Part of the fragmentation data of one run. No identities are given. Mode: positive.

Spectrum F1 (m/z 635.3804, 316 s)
457.3298 100
458.3377 32
633.3679 21
459.3311 20
635.3870 16
460.3492 8
457.2379 5
199.0271 5
217.0296 4
275.1296 3
458.2559 3
385.3119 3
438.2583 3
499.3589 3
257.1920 3

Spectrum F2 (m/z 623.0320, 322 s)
540.0055 100
623.0330 82
558.0189 39
477.9921 39
393.9689 25
455.9888 23
475.9959 20
413.9782 15
415.9727 13
541.0117 12
331.9533 12
351.9568 7
289.9408 7
478.9844 6
373.9613 6
333.9433 5
457.9861 5
329.9588 5
290.9242 5
353.9514 5
395.9575 4
287.9459 4

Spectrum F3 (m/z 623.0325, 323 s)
540.0084 100
623.0321 93
477.9916 46
558.0209 34
393.9709 26
475.9941 23
455.9887 21
415.9717 17
413.9759 15
331.9534 13
541.0049 12
289.9427 8
351.9521 7
559.0185 6
353.9546 6
457.9836 6
395.9690 6
478.9977 5
329.9559 5
411.9839 5
125.9903 5
539.8845 5

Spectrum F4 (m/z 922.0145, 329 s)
922.0181 100
282.2791 22
135.0030 4
789.9692 4
272.1341 3
573.2704 3
750.2511 3
252.2521 3
283.2913 3
230.9290 2
283.2681 2
337.2225 2
791.0056 2

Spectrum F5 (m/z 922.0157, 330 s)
922.0164 100
282.2832 14
789.9658 5
677.9794 5
707.3295 4
252.2592 4
281.0574 4
283.2870 3
565.9631 3
481.1036 3
561.2571 3

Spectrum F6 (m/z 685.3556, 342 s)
509.3193 100
685.3592 64
510.3275 39
491.3089 12
199.0181 9
527.3355 8
217.0268 7
511.3495 6
447.3216 5
511.3195 5
622.0091 4
550.3398 3

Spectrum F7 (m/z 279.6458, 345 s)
184.0713 100
216.9793 30
104.1058 27
228.9771 21
149.0098 17
240.0997 16
190.9596 14
244.0246 11
172.9503 10
112.9901 10
124.9970 9
167.0224 8
254.9908 7
185.0793 7
198.9686 7
258.0421 6
130.9987 6
210.9582 6
246.9895 6
162.9456 5
258.0224 5
105.1068 5

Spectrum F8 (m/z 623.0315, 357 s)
623.0315 100
540.0073 93
477.9883 41
558.0173 35
393.9683 28
455.9872 26
475.9930 25
413.9754 20
415.9701 15
331.9519 14
541.0086 14
351.9603 11
289.9445 9
478.9841 8
559.0131 6
371.9669 6
291.9415 6
311.9385 5
395.9614 5
411.9840 5
354.9447 5
287.9469 4

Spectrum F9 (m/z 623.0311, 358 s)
623.0322 100
540.0071 90
477.9855 39
558.0175 33
393.9731 20
475.9966 19
455.9918 18
415.9704 14
541.0043 14
413.9765 13
331.9517 13
351.9602 11
289.9410 7
457.9800 7
373.9602 6
309.9415 6
559.0093 6
290.9325 5
395.9734 5
333.9446 5
602.0243 5
292.9225 5

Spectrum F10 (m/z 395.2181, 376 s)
395.2175 100
218.0900 84
219.0992 49
175.0796 30
377.2042 20
193.0835 10
184.0753 9
367.2107 6
338.1737 6
199.0808 6
332.2115 5
149.0111 5
209.1335 5
378.2055 5
250.2482 4
329.1807 4
220.0748 4
296.2632 4
377.1744 4
255.2166 4
187.1442 4
310.0361 4

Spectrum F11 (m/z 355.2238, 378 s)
281.1503 100
239.1424 56
282.1588 34
201.0943 20
215.0986 17
299.1622 15
264.2706 15
240.1490 15
229.1598 11
184.0696 11
225.0916 10
257.1479 10
183.0811 10
281.0800 10
203.1008 9
266.1350 9
173.0936 7
315.0972 7
229.1318 6
253.1574 6
265.2693 6
197.0952 6

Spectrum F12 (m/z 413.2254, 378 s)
395.2192 100
236.0992 96
216.9713 77
159.0584 68
337.2030 62
257.1098 60
411.2057 57
319.2020 56
340.2144 55
234.9823 54
184.0742 53
258.0327 53
214.9471 52
355.2332 50
140.0749 47
339.2152 45
104.0757 43
311.2738 43
151.1143 42
254.1148 42
145.0941 42
199.1725 42

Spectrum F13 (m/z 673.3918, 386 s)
199.0183 100
515.3657 52
673.3943 43
497.3657 34
301.1278 18
184.0744 17
498.3309 16
498.3680 11
200.0282 10
181.0091 7
487.2817 7
547.3062 7
231.1709 7
177.1230 7
182.0157 7
516.3852 7
203.0051 6
395.2090 6
264.2684 6
197.0362 6
671.4084 6
160.1367 5

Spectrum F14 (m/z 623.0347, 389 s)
540.0060 100
623.0284 78
477.9852 35
558.0150 28
393.9680 23
475.9960 23
455.9893 18
541.0026 14
415.9726 13
351.9587 11
331.9471 11
413.9780 9
289.9471 8
373.9640 7
349.9621 7
184.0751 7
269.9373 6
125.9895 6
329.9565 6
478.9926 6
559.0175 6
353.9573 5

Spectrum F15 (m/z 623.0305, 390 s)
540.0060 100
623.0308 91
477.9872 36
558.0174 35
393.9691 29
475.9982 21
455.9871 19
415.9727 15
331.9540 14
413.9821 14
559.0216 11
457.9839 9
541.0056 9
287.9399 8
289.9442 7
351.9618 7
353.9544 7
478.9908 6
373.9649 6
352.9394 6
184.0670 5
391.9882 5

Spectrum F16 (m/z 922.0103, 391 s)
922.0099 100
301.1396 44
302.1317 11
184.0716 10
305.1745 7
419.1234 7
186.0567 6
808.5808 5
135.0024 5
278.8495 5
667.4318 5

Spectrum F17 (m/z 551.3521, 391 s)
551.3566 100
184.0725 97
173.0765 42
404.1632 26
403.2441 21
185.0736 14
104.1046 10
404.2179 7
367.3210 6
461.2653 6
405.1614 5
124.9962 4
444.2548 4
465.2567 3
301.1357 3
462.2808 3
121.1021 3
174.0844 3
175.1121 3
341.2839 3
533.3849 3
342.3130 3

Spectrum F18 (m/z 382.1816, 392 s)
161.0952 100
231.1745 25
175.1104 24
133.0997 16
162.0987 12
105.0663 7
147.1171 5
147.0791 5
232.1778 5
133.0614 4
157.0988 3
160.0921 3
121.0616 3

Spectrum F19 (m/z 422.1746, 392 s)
404.1631 100
405.1693 23
422.1705 15
420.2781 12
271.1627 11
419.2770 9
161.0950 5
406.1693 4

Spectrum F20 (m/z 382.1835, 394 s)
161.0971 100
231.1740 25
105.0669 19
162.1003 18
175.1007 17
177.1202 11
147.0778 10
232.1741 8
273.0831 8
160.0898 7
133.0982 7
231.1364 7
176.1148 7
121.0607 6
273.0666 6
339.1825 5
111.1214 5
201.1224 5
118.0651 5
131.0879 5
147.1144 5
173.0385 5

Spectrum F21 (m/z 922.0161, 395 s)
922.0148 100
301.1429 36
270.9754 8
113.0398 6
579.1299 6
423.0689 6
829.1423 6
774.3754 5
789.9664 5
302.1437 5
312.1821 5

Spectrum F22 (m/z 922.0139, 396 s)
922.0103 100
301.1382 27
302.1545 13
808.6099 9
290.9464 7
666.4777 6
667.5016 5
644.0223 5
534.5745 5
301.0414 5
184.0708 5
530.3514 4

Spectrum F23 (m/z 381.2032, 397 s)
381.2022 100
161.0932 15
176.0712 6
189.1043 5
221.1032 5
247.8824 5
189.1221 5
167.0282 5
288.0703 5
175.1104 4
257.1655 4
135.1165 4
163.1145 4
146.1148 4

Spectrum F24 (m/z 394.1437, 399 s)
348.1012 100
349.1033 19
350.1050 13
243.1284 4
184.0738 4
348.0038 4
107.0825 3
366.1252 3
377.2023 3
394.1462 3

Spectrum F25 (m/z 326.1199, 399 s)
175.1100 100
147.1149 47
176.1131 18
164.0159 8
148.1148 8
105.0704 7
147.0821 7
119.0822 7
251.0440 6
187.1103 5
233.0357 5
287.1963 4
157.0991 4
132.0732 4
176.9359 4
104.0637 4
109.0953 4
243.0114 4
160.1160 4
117.0658 4
207.0813 3
186.2243 3

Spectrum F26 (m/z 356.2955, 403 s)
191.1075 100
177.1275 83
175.0756 16
192.1027 14
121.0642 10
281.1547 9
119.0856 8
178.1310 7
299.1678 7
165.0771 6
201.1268 6
137.0921 5
135.0851 5
121.0974 4
137.0557 4
147.0805 4
211.1081 4
184.0739 4
176.0818 4
244.1073 3
138.0987 3
107.0015 3

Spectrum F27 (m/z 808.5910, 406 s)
184.0719 100
146.9789 26
185.0780 10
808.5991 8
625.4993 8
626.5201 7
749.5162 6
184.0037 5
603.5132 5
95.0870 4
506.3526 4
219.1774 3
309.2016 3
625.3700 3

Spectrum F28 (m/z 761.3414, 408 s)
392.1631 100
184.0723 59
393.1663 27
394.1577 5
395.2136 4
185.0710 3

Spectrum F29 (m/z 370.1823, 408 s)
219.1728 100
220.1770 12
148.0865 11
149.0948 11
136.0197 5

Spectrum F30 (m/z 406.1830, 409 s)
406.1821 100
335.0940 50
256.1832 25
184.0744 22
336.0990 17
334.0744 13
320.0655 9
264.2663 8
171.0829 7
322.0620 7
158.0705 7
335.0148 7
185.0978 6
172.0919 6
320.0982 6
337.1030 6
200.1209 5
95.0863 5
112.1020 5
188.1219 5
199.1071 4
169.0660 4

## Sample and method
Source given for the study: animalia
Instrument: maXis
Preparation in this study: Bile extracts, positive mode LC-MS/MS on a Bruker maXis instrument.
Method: positive mode LC-MS/MS, maXis
Material: bile
Title: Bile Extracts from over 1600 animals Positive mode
